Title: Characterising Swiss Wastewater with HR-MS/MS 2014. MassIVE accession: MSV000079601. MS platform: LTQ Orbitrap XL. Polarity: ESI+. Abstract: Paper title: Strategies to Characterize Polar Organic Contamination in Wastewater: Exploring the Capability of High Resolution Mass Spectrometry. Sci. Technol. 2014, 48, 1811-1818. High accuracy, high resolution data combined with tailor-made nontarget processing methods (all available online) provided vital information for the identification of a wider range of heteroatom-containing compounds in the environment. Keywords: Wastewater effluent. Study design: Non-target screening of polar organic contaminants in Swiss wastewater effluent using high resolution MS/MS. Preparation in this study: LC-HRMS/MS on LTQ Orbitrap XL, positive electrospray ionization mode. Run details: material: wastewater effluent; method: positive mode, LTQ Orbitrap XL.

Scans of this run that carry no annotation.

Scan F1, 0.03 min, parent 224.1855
Peak m/z | relative abundance
:--- | :---
141.9121 | 16
147.9728 | 7
169.9073 | 100
179.9095 | 7
183.9540 | 82
207.9350 | 11
209.0162 | 13

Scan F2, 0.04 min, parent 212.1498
Peak m/z | relative abundance
:--- | :---
126.0285 | 19
156.0478 | 16
162.9732 | 8
169.9461 | 100
180.0353 | 15
184.0458 | 8
194.0523 | 33
194.9298 | 38

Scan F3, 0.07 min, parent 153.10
Peak m/z | relative abundance
:--- | :---
83.8698 | 11
94.8624 | 5
120.8552 | 29
124.9567 | 21
134.8714 | 100
136.0540 | 13

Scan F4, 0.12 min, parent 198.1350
Peak m/z | relative abundance
:--- | :---
72.8954 | 4
125.8914 | 9
130.0939 | 4
167.9380 | 12
172.0640 | 100
182.2054 | 11
182.8324 | 12

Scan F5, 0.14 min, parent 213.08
Peak m/z | relative abundance
:--- | :---
71.9682 | 74
87.9767 | 59
131.0256 | 15
152.9320 | 14
157.0735 | 17
170.9910 | 80
181.1267 | 43
184.9498 | 58
194.9503 | 100
196.0014 | 39

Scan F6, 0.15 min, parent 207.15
Peak m/z | relative abundance
:--- | :---
71.9058 | 20
88.9108 | 43
132.9216 | 76
144.9365 | 30
150.8648 | 100
160.9290 | 13
165.0235 | 23
174.8383 | 15
188.9396 | 23
189.9450 | 16

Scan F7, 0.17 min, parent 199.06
Peak m/z | relative abundance
:--- | :---
71.9390 | 49
73.8828 | 11
110.8790 | 8
134.8682 | 42
138.9925 | 8
141.9333 | 21
153.0362 | 11
166.8895 | 12
171.0497 | 25
180.9269 | 100

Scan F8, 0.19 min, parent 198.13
Peak m/z | relative abundance
:--- | :---
110.0157 | 11
113.8706 | 52
126.1518 | 13
127.8716 | 12
152.0346 | 22
155.8166 | 23
165.9041 | 34
169.9518 | 57
180.0465 | 100
180.8108 | 46

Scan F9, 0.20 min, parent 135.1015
Peak m/z | relative abundance
:--- | :---
72.9981 | 18
89.9750 | 49
102.9798 | 54
106.9355 | 85
116.9949 | 100
118.0768 | 22

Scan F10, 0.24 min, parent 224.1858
Peak m/z | relative abundance
:--- | :---
141.9323 | 10
162.9940 | 5
169.9600 | 100
180.1020 | 4
184.0386 | 95
193.8634 | 5
207.9336 | 15
208.9105 | 6

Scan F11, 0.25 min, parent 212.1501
Peak m/z | relative abundance
:--- | :---
125.8812 | 7
156.0739 | 10
162.9503 | 7
165.9137 | 6
168.9863 | 4
169.9154 | 100
179.8746 | 15
183.9506 | 7
194.0081 | 31
194.9419 | 33

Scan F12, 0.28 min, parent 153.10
Peak m/z | relative abundance
:--- | :---
70.9584 | 10
83.9601 | 100
92.9015 | 20
105.0414 | 5
106.9591 | 23
108.9872 | 16
120.9228 | 35
124.9301 | 39

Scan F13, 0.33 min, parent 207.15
Peak m/z | relative abundance
:--- | :---
132.9603 | 59
144.9823 | 30
150.9559 | 100
160.9964 | 10
164.8418 | 20
174.8563 | 5
179.0563 | 8
188.9955 | 26

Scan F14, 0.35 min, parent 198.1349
Peak m/z | relative abundance
:--- | :---
125.9782 | 12
130.0984 | 6
154.0404 | 10
167.9883 | 5
171.9804 | 100
182.0282 | 32
182.9784 | 10

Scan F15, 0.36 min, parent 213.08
Peak m/z | relative abundance
:--- | :---
71.8823 | 38
78.0547 | 54
87.9266 | 37
152.9593 | 15
166.9749 | 19
171.0521 | 49
181.0150 | 18
185.0444 | 34
194.9878 | 100
196.0161 | 19

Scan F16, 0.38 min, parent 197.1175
Peak m/z | relative abundance
:--- | :---
71.9154 | 42
134.9743 | 29
137.0729 | 10
141.8437 | 9
156.1094 | 8
163.0027 | 7
167.0065 | 28
171.0687 | 21
180.9523 | 100
182.0072 | 10

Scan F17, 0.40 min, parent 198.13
Peak m/z | relative abundance
:--- | :---
113.9729 | 47
123.9883 | 13
128.0508 | 11
142.0185 | 11
151.8545 | 10
156.0879 | 11
165.9803 | 28
169.9662 | 24
179.8351 | 100
181.0203 | 29

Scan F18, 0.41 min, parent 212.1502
Peak m/z | relative abundance
:--- | :---
78.0982 | 6
101.9047 | 66
124.1043 | 6
153.9888 | 4
157.9694 | 100
181.9945 | 8
196.0816 | 14
196.9143 | 28

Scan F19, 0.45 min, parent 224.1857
Peak m/z | relative abundance
:--- | :---
141.9852 | 21
169.9542 | 100
179.9564 | 6
183.9294 | 73
207.8828 | 23
209.0017 | 14

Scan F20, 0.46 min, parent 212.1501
Peak m/z | relative abundance
:--- | :---
126.0656 | 9
127.9317 | 4
156.0047 | 10
162.9694 | 18
170.0256 | 100
180.0108 | 10
184.0053 | 12
194.0286 | 31
195.0665 | 22

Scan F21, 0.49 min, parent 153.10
Peak m/z | relative abundance
:--- | :---
83.9247 | 31
108.8660 | 11
111.0438 | 7
120.9242 | 51
124.9451 | 20
134.9040 | 100
135.9164 | 6

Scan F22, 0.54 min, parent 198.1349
Peak m/z | relative abundance
:--- | :---
125.9901 | 7
135.9711 | 8
140.0568 | 10
143.9818 | 4
154.9281 | 8
155.9651 | 13
168.0481 | 5
171.8678 | 100
181.9767 | 19
182.7906 | 20

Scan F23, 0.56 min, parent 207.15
Peak m/z | relative abundance
:--- | :---
88.9108 | 33
132.8963 | 54
144.9274 | 35
147.0931 | 7
150.9326 | 100
160.9908 | 8
164.9582 | 16
174.8808 | 14
188.9929 | 29
189.7856 | 10

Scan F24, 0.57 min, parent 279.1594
Peak m/z | relative abundance
:--- | :---
205.8201 | 4
211.9461 | 15
220.0621 | 25
247.8840 | 100
263.0961 | 26

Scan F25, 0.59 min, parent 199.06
Peak m/z | relative abundance
:--- | :---
71.9099 | 73
74.0036 | 20
110.9935 | 24
134.9653 | 55
155.8857 | 24
163.0674 | 36
167.0432 | 22
170.9139 | 23
180.9528 | 100
181.9284 | 18

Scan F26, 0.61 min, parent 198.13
Peak m/z | relative abundance
:--- | :---
71.0075 | 20
113.8641 | 44
123.9165 | 90
126.1007 | 27
128.0542 | 39
156.1444 | 30
161.9231 | 22
169.9245 | 32
179.8605 | 100
181.1407 | 40

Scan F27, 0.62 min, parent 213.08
Peak m/z | relative abundance
:--- | :---
78.0109 | 49
87.8749 | 40
130.9562 | 9
152.9412 | 17
167.0303 | 11
169.9760 | 13
171.1309 | 71
180.9623 | 22
184.9622 | 34
194.9604 | 100

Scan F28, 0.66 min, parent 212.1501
Peak m/z | relative abundance
:--- | :---
126.0472 | 19
155.9549 | 9
162.8917 | 10
165.8246 | 6
169.9527 | 100
179.9489 | 10
184.0287 | 10
194.0679 | 34
194.9166 | 43

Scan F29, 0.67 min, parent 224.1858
Peak m/z | relative abundance
:--- | :---
141.9285 | 8
170.0017 | 100
179.9689 | 7
184.0892 | 44
208.0051 | 13
208.9872 | 4

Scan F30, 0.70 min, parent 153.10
Peak m/z | relative abundance
:--- | :---
81.0587 | 4
83.9895 | 31
104.9509 | 8
107.0740 | 8
108.9512 | 7
111.0733 | 7
120.8439 | 100
125.0518 | 30
134.9436 | 96
135.9555 | 5
